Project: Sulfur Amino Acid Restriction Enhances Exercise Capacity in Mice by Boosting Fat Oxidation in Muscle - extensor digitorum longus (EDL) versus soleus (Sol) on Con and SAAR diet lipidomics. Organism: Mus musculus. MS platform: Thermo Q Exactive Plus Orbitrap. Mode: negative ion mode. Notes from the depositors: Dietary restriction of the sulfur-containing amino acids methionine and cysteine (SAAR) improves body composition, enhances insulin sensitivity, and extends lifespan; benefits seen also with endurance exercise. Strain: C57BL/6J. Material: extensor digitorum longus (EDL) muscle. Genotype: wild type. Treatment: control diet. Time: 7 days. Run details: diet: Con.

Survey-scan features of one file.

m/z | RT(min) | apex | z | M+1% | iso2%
477.393 | 16.17 | 2.1e5 | - | - | -
661.440 | 16.20 | 1.1e6 | 1 | 44 | -
997.855 | 16.20 | 4.6e5 | 1 | 63 | 24
756.589 | 16.20 | 3.1e5 | - | - | -
573.489 | 16.20 | 2.7e5 | 1 | 46 | -
723.581 | 16.20 | 1.9e5 | - | - | -
421.405 | 16.20 | 1.5e5 | - | - | -
727.553 | 16.22 | 1.3e6 | - | - | -
479.483 | 16.22 | 7.0e5 | 1 | 39 | -
805.765 | 16.22 | 2.6e5 | 1 | 54 | -
713.537 | 16.22 | 2.0e5 | - | - | -
743.443 | 16.22 | 1.7e5 | - | - | -
807.631 | 16.22 | 1.5e5 | - | - | -
617.458 | 16.22 | 1.5e5 | - | - | -
973.810 | 16.22 | 1.4e5 | - | - | -
628.545 | 16.24 | 1.1e6 | 1 | 56 | 46
844.689 | 16.24 | 1.1e6 | 1 | 54 | 15
501.432 | 16.24 | 6.7e5 | 1 | 41 | -
592.568 | 16.24 | 5.7e5 | 1 | 37 | -
798.603 | 16.24 | 5.5e5 | 1 | 52 | -
900.670 | 16.24 | 4.4e5 | 1 | 69 | -
827.597 | 16.24 | 4.3e5 | - | - | -
742.576 | 16.24 | 3.2e5 | - | - | -
637.591 | 16.24 | 2.8e5 | - | - | -
569.437 | 16.24 | 2.2e5 | - | - | -
886.592 | 16.24 | 2.0e5 | - | - | -
817.580 | 16.24 | 1.6e5 | - | - | -
519.421 | 16.24 | 1.4e5 | - | - | -
703.592 | 16.27 | 1.3e6 | 1 | 51 | 34
647.484 | 16.27 | 7.1e5 | 1 | 53 | 37
670.532 | 16.27 | 6.7e5 | - | - | -
820.645 | 16.27 | 4.6e5 | 1 | 66 | 43
653.470 | 16.27 | 2.8e5 | - | - | -
713.623 | 16.27 | 2.1e5 | 1 | 71 | -
646.488 | 16.27 | 2.0e5 | - | - | -
823.740 | 16.27 | 1.9e5 | 1 | 57 | -
752.552 | 16.27 | 1.9e5 | - | - | -
926.687 | 16.29 | 3.3e5 | 1 | 61 | -
701.323 | 16.29 | 2.7e5 | - | - | -
665.537 | 16.29 | 2.3e5 | - | - | -
791.749 | 16.29 | 2.2e5 | 1 | 54 | -
702.325 | 16.29 | 2.0e5 | - | - | -
851.769 | 16.29 | 1.5e5 | - | - | -
846.659 | 16.31 | 4.3e5 | 1 | 78 | -
818.591 | 16.31 | 4.2e5 | 1 | 50 | -
762.510 | 16.31 | 3.8e5 | 1 | 52 | -
624.557 | 16.31 | 3.1e5 | - | - | -
549.525 | 16.31 | 2.0e5 | 1 | 50 | -
684.616 | 16.31 | 1.9e5 | - | - | -
546.526 | 16.34 | 3.0e5 | - | - | -
591.454 | 16.34 | 1.9e5 | - | - | -
888.670 | 16.34 | 1.6e5 | - | - | -
872.543 | 16.34 | 1.4e5 | - | - | -
832.644 | 16.36 | 1.2e6 | 1 | 54 | 41
846.602 | 16.36 | 4.4e5 | 1 | 52 | -
313.218 | 16.36 | 3.4e5 | - | - | -
673.504 | 16.38 | 6.0e5 | - | - | -
859.663 | 16.38 | 4.2e5 | 1 | 61 | -
938.692 | 16.38 | 2.7e5 | 1 | 59 | -
636.594 | 16.38 | 2.2e5 | - | - | -
796.666 | 16.38 | 2.1e5 | - | - | -
877.784 | 16.38 | 1.6e5 | 1 | 80 | -
776.418 | 16.41 | 1.1e6 | 1 | 36 | 11
696.548 | 16.41 | 5.6e5 | - | - | -
699.522 | 16.41 | 4.5e5 | - | - | -
872.616 | 16.41 | 4.2e5 | - | - | -
656.511 | 16.41 | 4.2e5 | 1 | 51 | -
822.603 | 16.41 | 3.0e5 | - | - | -
882.705 | 16.41 | 2.7e5 | 1 | 57 | -
754.657 | 16.41 | 2.4e5 | 1 | 55 | -
521.437 | 16.41 | 2.0e5 | - | - | -
850.754 | 16.41 | 1.9e5 | - | - | -
672.503 | 16.41 | 1.5e5 | - | - | -
876.680 | 16.43 | 1.5e6 | 1 | 60 | 18
299.202 | 16.43 | 4.2e5 | - | - | -
931.663 | 16.43 | 4.2e5 | 1 | 53 | 33
731.580 | 16.43 | 2.7e5 | - | - | -
703.697 | 16.43 | 2.6e5 | 1 | 56 | -
618.583 | 16.43 | 2.1e5 | - | - | -
725.670 | 16.43 | 2.1e5 | - | - | -
810.720 | 16.43 | 1.9e5 | - | - | -
773.738 | 16.43 | 1.8e5 | 1 | 61 | -
958.679 | 16.43 | 1.6e5 | - | - | -
814.676 | 16.43 | 1.6e5 | - | - | -
671.620 | 16.43 | 1.5e5 | 1 | 60 | -
874.534 | 16.43 | 1.5e5 | - | - | -
747.723 | 16.45 | 9.2e5 | 1 | 57 | 15
799.660 | 16.45 | 5.1e5 | 1 | 70 | 24
533.530 | 16.45 | 4.5e5 | 1 | 35 | -
848.617 | 16.48 | 2.7e5 | 1 | 66 | -
659.481 | 16.48 | 1.5e5 | - | - | -
825.628 | 16.48 | 1.4e5 | - | - | -
681.580 | 16.50 | 1.0e6 | 1 | 55 | 18
787.755 | 16.50 | 5.4e5 | 1 | 61 | -
872.682 | 16.50 | 4.4e5 | - | - | -
899.722 | 16.50 | 4.0e5 | - | - | -
625.438 | 16.50 | 3.5e5 | 1 | 40 | -
655.605 | 16.50 | 2.7e5 | - | - | -
813.597 | 16.50 | 2.5e5 | 1 | 50 | -
986.658 | 16.50 | 2.2e5 | - | - | -
971.673 | 16.50 | 1.6e5 | - | - | -
680.577 | 16.52 | 9.7e5 | - | - | -
773.588 | 16.52 | 4.1e5 | 1 | 66 | -
687.666 | 16.52 | 3.2e5 | 1 | 57 | -
853.674 | 16.52 | 2.7e5 | 1 | 56 | -
718.315 | 16.52 | 2.0e5 | - | - | -
916.710 | 16.52 | 1.9e5 | - | - | -
690.605 | 16.52 | 1.9e5 | - | - | -
845.797 | 16.52 | 1.6e5 | 1 | 59 | -
930.689 | 16.52 | 1.4e5 | - | - | -
644.598 | 16.55 | 6.7e5 | 1 | 46 | -
698.631 | 16.55 | 4.9e5 | - | - | -
944.658 | 16.55 | 3.9e5 | 1 | 55 | 51
557.437 | 16.55 | 3.2e5 | 1 | 51 | -
912.714 | 16.55 | 2.6e5 | 1 | 52 | -
726.535 | 16.55 | 2.5e5 | - | - | -
674.588 | 16.55 | 1.6e5 | - | - | -
756.592 | 16.57 | 1.5e6 | 1 | 43 | -
724.644 | 16.57 | 6.1e5 | 1 | 65 | -
501.431 | 16.57 | 3.4e5 | 1 | 43 | -
979.743 | 16.57 | 1.8e5 | 1 | 65 | -
769.351 | 16.59 | 1.4e6 | 1 | 36 | 10
742.333 | 16.59 | 5.8e5 | 1 | 32 | 35
655.508 | 16.59 | 5.0e5 | - | - | -
771.560 | 16.59 | 3.0e5 | 1 | 51 | -
761.736 | 16.59 | 2.4e5 | - | - | -
705.507 | 16.59 | 2.3e5 | - | - | -
730.527 | 16.59 | 2.3e5 | 1 | 49 | -
657.506 | 16.59 | 1.7e5 | - | - | -
635.526 | 16.59 | 1.7e5 | - | - | -
571.452 | 16.62 | 9.4e5 | 1 | 45 | -
654.579 | 16.62 | 6.5e5 | 1 | 43 | -
709.541 | 16.62 | 5.3e5 | 1 | 47 | -
627.560 | 16.62 | 4.1e5 | 1 | 47 | -
723.560 | 16.62 | 4.0e5 | 1 | 36 | -
642.562 | 16.62 | 2.1e5 | - | - | -
611.562 | 16.62 | 1.7e5 | - | - | -
573.503 | 16.62 | 1.7e5 | - | - | -
789.625 | 16.62 | 1.7e5 | - | - | -
679.510 | 16.64 | 7.0e5 | 1 | 50 | 38
669.580 | 16.64 | 3.3e5 | 1 | 50 | -
762.510 | 16.64 | 2.9e5 | 1 | 49 | -
641.537 | 16.64 | 2.7e5 | 1 | 42 | -
685.542 | 16.66 | 1.1e6 | 1 | 45 | 13
753.565 | 16.66 | 6.3e5 | 1 | 66 | -
747.560 | 16.66 | 4.7e5 | 1 | 48 | -
780.709 | 16.66 | 3.6e5 | 1 | 59 | -
782.608 | 16.66 | 3.2e5 | 1 | 53 | -
706.527 | 16.66 | 3.2e5 | 1 | 60 | -
750.533 | 16.66 | 2.9e5 | - | - | -
689.537 | 16.66 | 2.1e5 | - | - | -
547.546 | 16.66 | 1.9e5 | - | - | -
753.692 | 16.66 | 1.5e5 | - | - | -
876.725 | 16.69 | 1.0e6 | 1 | 25 | -
836.681 | 16.69 | 4.4e5 | 1 | 50 | -
668.578 | 16.69 | 2.4e5 | - | - | -
689.682 | 16.69 | 2.3e5 | 1 | 57 | -
817.802 | 16.69 | 2.0e5 | - | - | -
878.641 | 16.69 | 1.9e5 | 1 | 72 | 59
758.948 | 16.69 | 1.5e5 | - | - | -
905.659 | 16.69 | 1.4e5 | - | - | -
892.688 | 16.71 | 2.8e5 | - | - | -
928.661 | 16.71 | 2.7e5 | 1 | 62 | 54
970.667 | 16.71 | 1.8e5 | - | - | -
830.607 | 16.71 | 1.7e5 | 1 | 72 | -
914.690 | 16.71 | 1.5e5 | - | - | -
896.720 | 16.73 | 2.8e5 | 1 | 59 | -
760.279 | 16.73 | 1.6e5 | - | - | -
915.694 | 16.73 | 1.6e5 | - | - | -
459.327 | 16.76 | 5.0e5 | 1 | 39 | -
768.671 | 16.76 | 4.2e5 | 1 | 43 | -
667.553 | 16.76 | 4.0e5 | 1 | 36 | -
829.696 | 16.76 | 4.0e5 | 1 | 25 | -
735.697 | 16.76 | 3.7e5 | 1 | 48 | -
971.721 | 16.76 | 1.9e5 | - | - | -
565.520 | 16.78 | 8.0e5 | 1 | 38 | -
695.595 | 16.78 | 3.4e5 | - | - | -
760.295 | 16.78 | 2.1e5 | 1 | 54 | -
632.598 | 16.78 | 1.9e5 | - | - | -
887.724 | 16.80 | 9.1e5 | - | - | -
668.622 | 16.80 | 2.1e5 | - | - | -
765.197 | 16.80 | 1.7e5 | - | - | -
900.715 | 16.83 | 1.2e6 | 1 | 59 | 13
800.617 | 16.83 | 9.3e5 | 1 | 52 | 14
699.604 | 16.83 | 9.1e5 | - | - | -
595.579 | 16.83 | 6.7e5 | 1 | 41 | -
876.669 | 16.83 | 5.9e5 | 1 | 64 | 38
687.191 | 16.83 | 3.8e5 | 1 | 36 | -
738.662 | 16.83 | 3.6e5 | - | - | -
742.662 | 16.83 | 3.3e5 | - | - | -
840.691 | 16.83 | 3.2e5 | 1 | 50 | -
731.729 | 16.83 | 2.2e5 | 1 | 54 | -
755.581 | 16.83 | 1.9e5 | - | - | -
563.540 | 16.83 | 1.8e5 | - | - | -
982.718 | 16.83 | 1.5e5 | - | - | -
775.754 | 16.83 | 1.4e5 | - | - | -
712.647 | 16.85 | 6.8e5 | 1 | 36 | -
477.267 | 16.85 | 2.6e5 | 1 | 40 | -
758.960 | 16.85 | 2.3e5 | 1 | 47 | -
638.610 | 16.87 | 9.8e5 | 1 | 25 | -
